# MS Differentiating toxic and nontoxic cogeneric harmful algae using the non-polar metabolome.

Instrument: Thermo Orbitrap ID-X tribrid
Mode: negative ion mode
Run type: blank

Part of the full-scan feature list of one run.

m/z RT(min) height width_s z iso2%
242.177 0.90 6.1e5 6 1 -
174.956 0.90 3.8e5 29 - -
209.834 0.90 3.4e5 12 - -
397.978 0.93 4.5e5 6 1 61
165.979 0.94 5.2e5 5 1 11
449.150 0.94 4.4e5 8 1 -
391.943 0.94 3.8e5 6 1 10
153.868 0.94 2.3e5 2 - -
387.949 0.95 1.2e6 6 1 100
163.897 0.95 1.7e5 20 - -
221.082 0.96 2.3e5 6 1 -
197.808 1.01 5.6e6 2 1 47
195.811 1.01 4.4e6 2 1 -
207.837 1.01 1.0e6 12 1 -
255.823 1.01 7.4e5 15 - -
257.820 1.01 7.1e5 15 - -
363.924 1.01 3.3e5 3 1 67
219.846 1.01 3.2e5 15 - -
339.916 1.01 2.7e5 2 - -
215.869 1.01 2.6e5 10 - -
259.817 1.01 2.3e5 15 - -
297.869 1.01 2.1e5 11 - -
341.913 1.01 2.1e5 3 - -
299.866 1.01 2.1e5 12 - -
221.843 1.01 1.9e5 11 - -
217.866 1.01 1.8e5 15 - -
373.953 1.02 3.2e5 6 1 40
462.964 1.02 2.0e5 6 1 -
191.108 1.03 3.9e5 7 1 -
534.229 1.07 1.8e5 9 1 -
420.251 1.07 1.2e5 9 1 -
488.239 1.09 1.3e5 9 1 -
197.808 1.10 5.0e6 3 1 45
195.811 1.10 3.5e6 3 1 -
201.802 1.10 5.0e5 3 - -
193.816 1.10 2.3e5 2 - -
293.176 1.11 2.3e5 8 1 6
387.286 1.11 1.6e5 7 1 -
176.826 1.13 1.5e5 30 - -
172.830 1.14 9.4e5 37 - -
293.180 1.15 2.3e5 9 - -
499.172 1.18 3.5e5 8 1 -
421.155 1.18 1.9e5 9 - -
431.184 1.19 1.1e6 8 1 -
173.926 1.19 1.8e5 47 - -
168.836 1.22 1.0e6 36 - -
172.832 1.22 3.8e5 37 - -
174.827 1.23 2.4e5 36 - -
170.833 1.26 1.6e6 36 - -
174.829 1.26 4.1e5 36 - -
444.012 1.26 1.6e5 3 - -
446.009 1.26 1.2e5 3 - -
265.148 1.29 1.0e6 10 1 4
297.153 1.35 3.3e6 10 1 4
367.191 1.35 2.9e5 6 1 -
275.169 1.43 2.8e6 9 1 5
398.197 1.47 3.3e5 5 1 -
415.318 1.48 1.6e5 7 - -
199.851 1.49 1.5e5 4 - -
478.272 1.50 2.2e5 4 1 -
309.174 1.51 3.8e5 9 1 -
379.156 1.53 1.8e5 9 - -
199.851 1.53 1.8e5 2 - -
321.210 1.54 5.5e5 8 1 -
311.169 1.55 9.7e6 9 1 4
176.826 1.55 1.2e5 7 - -
542.747 1.57 4.3e6 7 1 64
540.749 1.57 3.0e6 7 1 -
538.751 1.57 6.9e5 7 1 -
546.743 1.58 6.7e5 7 1 -
401.172 1.58 2.9e5 5 1 -
353.200 1.62 2.9e5 8 1 -
481.203 1.63 2.7e5 4 1 -
383.223 1.63 1.4e5 8 - -
197.808 1.64 3.8e5 2 - -
195.811 1.64 2.6e5 2 - -
199.805 1.64 2.1e5 3 - -
421.227 1.66 1.3e6 10 1 5
397.227 1.69 1.7e5 8 1 -
662.950 1.70 7.3e5 4 1 -
411.254 1.70 1.5e5 7 1 -
293.180 1.72 8.4e5 7 1 -
448.261 1.72 5.1e5 6 1 -
248.850 1.72 1.9e5 13 - -
277.875 1.72 1.5e5 8 - -
246.853 1.72 1.2e5 47 - -
506.304 1.73 8.5e5 6 1 5
620.295 1.73 2.3e5 6 1 -
562.253 1.73 1.6e5 5 1 -
666.285 1.73 1.6e5 4 1 -
608.243 1.73 1.3e5 3 - -
219.833 1.73 1.3e5 9 - -
325.184 1.75 9.0e6 8 1 5
433.181 1.75 2.5e5 7 1 -
381.243 1.76 2.1e5 6 1 -
393.172 1.76 2.1e5 9 1 -
495.237 1.77 1.7e5 6 1 -
741.260 1.82 1.4e5 4 1 59
441.301 1.84 2.2e5 5 1 -
383.259 1.84 1.7e5 6 - -
414.229 1.85 2.0e5 6 - -
409.238 1.85 1.4e5 4 - -
712.947 1.86 2.2e6 4 1 -
200.859 1.86 3.0e5 18 - -
353.212 1.86 1.4e5 4 1 -
668.957 1.86 1.4e5 4 - -
172.832 1.88 2.5e5 9 - -
430.088 1.88 1.6e5 4 - -
212.911 1.89 3.5e5 12 - -
303.200 1.90 4.6e6 6 1 5
373.157 1.91 4.0e5 4 1 33
427.286 1.91 3.4e5 4 1 -
411.254 1.91 2.5e5 4 1 -
337.205 1.92 4.6e5 5 1 -
307.195 1.92 3.0e5 6 1 -
339.199 1.93 2.5e6 8 1 5
387.173 1.93 1.0e6 5 1 27
425.270 1.93 6.5e5 6 1 -
439.286 1.94 1.5e6 5 1 5
264.161 1.94 1.6e5 8 - -
367.228 1.97 6.7e5 5 1 -
381.243 1.97 2.9e5 4 1 -
328.098 1.97 1.7e5 6 - -
447.064 1.99 1.8e5 6 1 -
718.954 1.99 1.5e5 5 - -
762.944 2.01 2.9e6 8 1 2
534.366 2.01 3.1e5 6 1 -
381.231 2.02 2.6e5 5 1 -
390.148 2.03 1.7e6 4 1 28
436.095 2.06 1.4e5 3 - -
442.260 2.08 2.9e6 4 1 4
425.258 2.08 1.9e5 4 - -
812.941 2.08 3.5e6 6 1 2
383.328 2.08 1.7e5 3 - -
395.259 2.08 1.5e5 4 - -
200.859 2.09 2.4e5 9 - -
757.565 2.09 1.7e5 2 1 -
473.283 2.10 3.3e6 3 1 4
321.210 2.10 5.5e5 3 1 -
351.221 2.10 3.1e5 3 1 19
401.164 2.10 2.1e5 3 - -
381.247 2.10 1.9e5 3 - -
458.162 2.10 1.7e5 3 - -
399.127 2.10 1.4e5 3 - -
441.286 2.10 1.3e5 3 - -
611.469 2.11 8.3e5 3 1 -
375.236 2.11 4.7e5 3 1 -
401.235 2.11 2.8e5 4 1 -
610.473 2.11 2.1e5 3 - -
403.204 2.11 2.1e5 3 - -
768.951 2.11 1.7e5 6 1 -
489.278 2.11 1.6e5 3 - -
455.317 2.12 2.1e6 4 1 5
489.260 2.12 1.4e5 3 - -
569.309 2.13 2.5e5 3 1 -
384.218 2.14 2.4e5 4 1 -
397.275 2.16 1.0e6 4 1 -
466.131 2.16 2.2e5 4 1 -
395.247 2.17 2.2e5 3 - -
409.332 2.17 2.1e5 4 - -
795.274 2.18 6.4e5 3 1 13
681.296 2.18 2.9e5 4 1 -
341.004 2.18 1.7e5 20 - -
489.302 2.20 2.8e5 3 1 -
413.339 2.20 1.9e5 4 - -
308.998 2.20 1.4e5 42 - -
439.274 2.20 1.3e5 4 - -
489.278 2.21 1.9e5 3 1 -
371.291 2.21 1.4e5 3 - -
862.938 2.23 2.7e6 7 1 -
520.387 2.23 1.5e5 3 - -
441.301 2.23 1.5e5 3 1 -
912.935 2.25 1.4e6 9 1 -
239.060 2.25 1.9e5 3 - -
581.140 2.25 1.6e5 4 1 -
423.291 2.26 6.2e5 3 1 -
357.264 2.27 1.6e5 4 - -
474.313 2.27 1.3e5 3 - -
617.309 2.29 1.8e5 4 1 -
483.349 2.30 5.1e6 3 1 5
431.236 2.30 1.0e6 3 1 29
597.340 2.30 9.8e5 3 1 8
643.330 2.30 1.3e5 3 - -
416.271 2.31 1.7e5 3 1 -
604.256 2.32 4.8e5 3 1 7
515.285 2.32 2.5e5 3 1 -
327.127 2.32 1.8e5 4 - -
379.234 2.32 1.7e5 3 - -
449.312 2.32 1.4e5 3 - -
657.340 2.32 1.4e5 3 - -
425.306 2.33 1.5e6 3 1 4
475.186 2.33 2.9e5 3 1 94
552.145 2.33 2.5e5 3 1 -
962.932 2.33 9.5e5 5 1 -
589.353 2.33 1.7e5 4 1 -
403.267 2.34 6.7e5 4 1 -
381.337 2.34 2.8e5 6 1 -
379.123 2.34 1.9e5 3 - -
402.271 2.34 1.8e5 4 - -
465.336 2.34 1.5e5 6 - -
